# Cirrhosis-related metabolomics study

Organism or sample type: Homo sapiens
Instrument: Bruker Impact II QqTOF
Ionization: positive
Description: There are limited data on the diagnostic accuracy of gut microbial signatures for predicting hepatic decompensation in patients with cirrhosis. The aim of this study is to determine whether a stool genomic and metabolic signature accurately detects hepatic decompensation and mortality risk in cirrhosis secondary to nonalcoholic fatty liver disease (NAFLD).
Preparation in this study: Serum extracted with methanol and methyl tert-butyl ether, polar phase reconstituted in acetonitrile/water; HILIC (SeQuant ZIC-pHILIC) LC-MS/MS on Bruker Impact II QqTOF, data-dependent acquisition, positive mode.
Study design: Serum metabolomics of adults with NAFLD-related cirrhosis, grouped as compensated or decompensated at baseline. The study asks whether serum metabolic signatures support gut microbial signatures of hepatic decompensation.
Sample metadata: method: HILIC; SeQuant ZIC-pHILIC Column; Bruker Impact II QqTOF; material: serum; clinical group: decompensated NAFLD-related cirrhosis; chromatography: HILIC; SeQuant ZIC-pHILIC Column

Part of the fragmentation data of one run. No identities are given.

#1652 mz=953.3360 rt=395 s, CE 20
- intense (40-100%): 475.174 / 953.331
- moderate (10-40%): 476.174 / 479.166

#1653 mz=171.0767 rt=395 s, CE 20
- intense (40-100%): 116.071 / 144.066

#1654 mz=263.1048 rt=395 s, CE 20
- intense (40-100%): 157.077

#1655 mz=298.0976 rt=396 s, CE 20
- intense (40-100%): 136.063 / 255.113
- moderate (10-40%): 87.044 / 159.066 / 212.130 / 225.100 / 227.119 / 271.144 / 284.113

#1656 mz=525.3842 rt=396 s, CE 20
- intense (40-100%): 104.107 / 184.074 / 522.354 / 523.361
- moderate (10-40%): 185.076
- faint (0-10%): 81.034 / 105.110 / 229.117 / 505.343 / 506.366

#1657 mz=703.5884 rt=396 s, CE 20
- intense (40-100%): 184.073
- moderate (10-40%): 299.138 / 701.563
- faint (0-10%): 229.118 / 475.165

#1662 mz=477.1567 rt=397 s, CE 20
- intense (40-100%): 341.210 / 475.172
- moderate (10-40%): 255.113 / 283.108 / 299.139 / 301.118 / 342.214 / 355.191 / 457.162 / 459.143 / 462.232 / 477.151
- faint (0-10%): 241.133 / 458.161

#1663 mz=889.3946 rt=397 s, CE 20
- intense (40-100%): 591.269 / 603.267 / 889.398
- moderate (10-40%): 592.267 / 604.269 / 887.385
- faint (0-10%): 299.141 / 475.169 / 573.255 / 593.272 / 605.272

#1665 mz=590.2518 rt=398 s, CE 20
- intense (40-100%): 475.172
- moderate (10-40%): 476.174
- faint (0-10%): 477.178

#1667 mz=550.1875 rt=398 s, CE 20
- intense (40-100%): 550.186
- moderate (10-40%): 356.141 / 374.152 / 375.156 / 414.301 / 415.306 / 428.285 / 548.370
- faint (0-10%): 532.172

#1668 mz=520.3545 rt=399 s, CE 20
- intense (40-100%): 104.107 / 184.074
- faint (0-10%): 86.096 / 105.111 / 185.077 / 502.332

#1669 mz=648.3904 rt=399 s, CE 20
- intense (40-100%): 299.137 / 401.305 / 414.299 / 415.303 / 416.306 / 419.315 / 420.321 / 437.324 / 455.335 / 628.365 / 631.369 / 645.392 / 646.385 / 648.394

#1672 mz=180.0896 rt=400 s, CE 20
- intense (40-100%): 180.089

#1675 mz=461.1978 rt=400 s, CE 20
- intense (40-100%): 341.210
- moderate (10-40%): 342.214
- faint (0-10%): 461.194

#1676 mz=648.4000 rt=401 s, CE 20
- intense (40-100%): 299.139 / 401.307 / 415.305 / 416.307 / 419.317 / 631.368
- moderate (10-40%): 434.315 / 455.338 / 628.360 / 648.397

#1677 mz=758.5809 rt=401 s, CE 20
- intense (40-100%): 475.173
- moderate (10-40%): 184.074 / 299.138 / 476.175 / 477.189
- faint (0-10%): 312.130

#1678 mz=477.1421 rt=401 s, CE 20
- intense (40-100%): 341.211 / 475.172
- moderate (10-40%): 255.113 / 283.107 / 299.140 / 300.143 / 301.117 / 342.215 / 457.160 / 459.141 / 462.233
- faint (0-10%): 241.132 / 460.143 / 460.183

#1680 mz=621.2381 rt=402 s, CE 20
- intense (40-100%): 475.172
- moderate (10-40%): 301.117 / 414.299 / 476.173

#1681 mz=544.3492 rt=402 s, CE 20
- intense (40-100%): 104.107 / 184.074 / 544.341
- moderate (10-40%): 414.301
- faint (0-10%): 432.311 / 542.328

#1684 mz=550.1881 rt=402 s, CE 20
- intense (40-100%): 550.186
- moderate (10-40%): 356.139 / 374.150 / 414.300 / 428.279 / 532.175 / 548.368
- faint (0-10%): 415.302

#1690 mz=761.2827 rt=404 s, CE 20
- intense (40-100%): 475.172
- moderate (10-40%): 184.074 / 299.139 / 476.176 / 477.185 / 758.570 / 759.288 / 759.576
- faint (0-10%): 478.190

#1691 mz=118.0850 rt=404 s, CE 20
- intense (40-100%): 72.081

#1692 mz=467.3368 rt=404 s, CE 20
- intense (40-100%): 414.300 / 432.311
- moderate (10-40%): 184.074 / 339.268 / 415.304 / 433.314 / 450.324
- faint (0-10%): 104.107 / 158.082 / 430.296

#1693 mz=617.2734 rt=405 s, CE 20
- intense (40-100%): 299.137 / 475.171
- moderate (10-40%): 301.118

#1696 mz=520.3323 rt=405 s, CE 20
- intense (40-100%): 104.107 / 184.074
- faint (0-10%): 105.110 / 185.077 / 502.328

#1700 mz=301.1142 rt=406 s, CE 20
- intense (40-100%): 255.113 / 299.139
- moderate (10-40%): 227.119 / 271.143
- faint (0-10%): 212.132 / 225.102 / 239.118 / 240.090 / 240.127 / 241.099 / 256.118 / 257.125 / 272.147 / 283.109 / 284.116

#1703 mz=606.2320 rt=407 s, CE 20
- intense (40-100%): 475.171
- moderate (10-40%): 476.175
- faint (0-10%): 477.183 / 603.268 / 604.269

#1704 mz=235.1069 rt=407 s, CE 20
- intense (40-100%): 235.107

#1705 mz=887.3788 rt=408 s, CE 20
- intense (40-100%): 591.267 / 603.268
- moderate (10-40%): 592.268 / 604.270 / 887.380
- faint (0-10%): 299.140 / 573.254 / 605.274

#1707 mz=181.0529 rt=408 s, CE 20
- intense (40-100%): 69.033

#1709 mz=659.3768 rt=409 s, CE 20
- intense (40-100%): 430.296 / 448.307 / 477.151
- moderate (10-40%): 412.286 / 431.301 / 449.311 / 459.142 / 466.321 / 478.158 / 642.348

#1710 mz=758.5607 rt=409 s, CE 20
- intense (40-100%): 475.172
- moderate (10-40%): 184.074 / 299.140 / 476.175 / 758.572
- faint (0-10%): 477.187

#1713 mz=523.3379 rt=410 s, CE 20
- intense (40-100%): 104.107 / 184.074 / 521.345
- moderate (10-40%): 185.077 / 520.340
- faint (0-10%): 86.097 / 105.111 / 504.344

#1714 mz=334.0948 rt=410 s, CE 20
- intense (40-100%): 255.113 / 273.121 / 315.135

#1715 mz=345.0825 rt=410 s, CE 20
- intense (40-100%): 151.040 / 201.047

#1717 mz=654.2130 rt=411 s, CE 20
- intense (40-100%): 475.173 / 477.154
- moderate (10-40%): 204.087 / 459.142

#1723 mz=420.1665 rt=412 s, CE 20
- intense (40-100%): 299.138
- moderate (10-40%): 300.141
- faint (0-10%): 70.065

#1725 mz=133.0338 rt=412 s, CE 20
- intense (40-100%): 73.065

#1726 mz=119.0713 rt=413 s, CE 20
- intense (40-100%): 72.080

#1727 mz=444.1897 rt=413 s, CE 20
- intense (40-100%): 299.140 / 435.189
- moderate (10-40%): 287.139

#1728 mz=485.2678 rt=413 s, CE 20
- intense (40-100%): 162.113
- moderate (10-40%): 412.285 / 430.297 / 466.318 / 485.269
- faint (0-10%): 426.193

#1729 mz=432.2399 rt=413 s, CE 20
- intense (40-100%): 119.086 / 299.137 / 414.301 / 415.203

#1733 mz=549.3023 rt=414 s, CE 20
- intense (40-100%): 428.281 / 549.301
- moderate (10-40%): 414.301 / 429.284
- faint (0-10%): 104.107 / 184.073 / 546.353

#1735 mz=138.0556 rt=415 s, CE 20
- intense (40-100%): 138.056
- moderate (10-40%): 94.066

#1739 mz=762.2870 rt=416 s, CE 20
- intense (40-100%): 475.172
- moderate (10-40%): 184.074 / 299.139 / 476.176 / 477.188 / 760.292 / 760.586
- faint (0-10%): 457.164 / 478.189 / 759.289 / 759.575

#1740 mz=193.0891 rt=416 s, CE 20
- intense (40-100%): 121.029

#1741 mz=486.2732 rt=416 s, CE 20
- intense (40-100%): 162.113
- moderate (10-40%): 426.194 / 486.278

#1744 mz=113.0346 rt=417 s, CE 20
- intense (40-100%): 70.029

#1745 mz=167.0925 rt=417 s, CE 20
- intense (40-100%): 120.081

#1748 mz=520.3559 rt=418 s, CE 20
- intense (40-100%): 104.107 / 184.074
- faint (0-10%): 86.096 / 105.111 / 185.077 / 502.328 / 504.345

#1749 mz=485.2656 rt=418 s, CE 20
- intense (40-100%): 162.113
- moderate (10-40%): 412.284 / 426.197 / 430.298 / 466.319 / 485.270
- faint (0-10%): 104.107 / 163.119

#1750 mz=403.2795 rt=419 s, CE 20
- intense (40-100%): 84.081 / 403.280

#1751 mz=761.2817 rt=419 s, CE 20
- intense (40-100%): 475.172
- moderate (10-40%): 184.074 / 299.139 / 476.176 / 477.186 / 758.570 / 759.289 / 759.574
- faint (0-10%): 137.046 / 300.144 / 478.189

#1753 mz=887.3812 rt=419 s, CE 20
- intense (40-100%): 591.267 / 603.268
- moderate (10-40%): 299.139 / 592.271 / 604.271 / 887.385

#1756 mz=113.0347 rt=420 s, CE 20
- intense (40-100%): 70.029 / 113.035

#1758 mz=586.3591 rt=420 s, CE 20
- intense (40-100%): 137.047 / 299.137 / 475.172 / 586.364

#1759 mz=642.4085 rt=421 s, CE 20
- intense (40-100%): 414.301 / 432.312
- moderate (10-40%): 415.304 / 433.315 / 450.323 / 626.355 / 627.359
- faint (0-10%): 430.295 / 451.326 / 608.347

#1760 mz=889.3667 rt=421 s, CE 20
- intense (40-100%): 591.268 / 603.268
- moderate (10-40%): 592.269 / 604.269 / 887.385
- faint (0-10%): 299.140 / 605.269

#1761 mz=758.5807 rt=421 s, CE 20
- intense (40-100%): 475.172
- moderate (10-40%): 137.046 / 184.074 / 299.139 / 476.172 / 477.189 / 758.570
- faint (0-10%): 414.297 / 739.463

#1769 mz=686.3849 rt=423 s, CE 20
- intense (40-100%): 414.300 / 432.310 / 626.353
- moderate (10-40%): 415.304 / 433.312 / 450.323 / 627.356
